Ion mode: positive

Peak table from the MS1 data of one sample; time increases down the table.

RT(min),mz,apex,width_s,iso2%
12.97,340.367,2.5e1,5,-
12.97,186.953,1.3e1,4,-
12.98,531.281,2.0e1,4,-
12.98,140.959,1.7e1,7,-
12.98,128.959,1.3e1,4,-
12.99,140.999,3.2e1,5,-
13.01,113.969,3.0e1,16,-
13.01,100.016,1.3e1,5,-
13.01,659.373,5.8e1,6,-
13.01,335.266,2.8e1,5,-
13.01,117.965,1.4e1,5,-
13.02,143.966,3.5e1,4,-
13.02,125.969,1.4e1,5,-
13.03,466.224,5.9e1,5,-
13.03,532.414,5.8e1,7,-
13.03,112.519,2.8e1,2,-
13.03,115.970,2.3e1,5,-
13.03,241.889,2.1e1,5,-
13.03,271.096,2.0e1,6,-
13.03,901.486,2.0e1,3,-
13.03,137.969,1.6e1,23,-
13.04,895.496,6.4e1,8,-
13.04,874.532,5.0e1,5,-
13.04,464.228,3.1e1,4,-
13.04,622.382,2.1e1,4,-
13.04,145.964,1.8e1,6,-
13.04,892.578,1.3e1,7,-
13.05,141.964,4.1e1,15,-
13.05,128.955,1.9e1,3,-
13.05,100.012,1.6e1,10,-
13.05,142.998,1.4e1,5,-
13.07,223.995,2.7e1,11,-
13.08,659.359,2.1e1,4,-
13.09,634.447,1.5e1,7,-
13.11,532.405,4.3e1,4,-
13.11,839.513,1.6e1,7,-
13.11,144.987,1.4e1,5,-
13.12,712.486,3.3e1,4,-
13.12,693.457,3.3e1,5,-
13.12,927.452,1.4e1,9,-
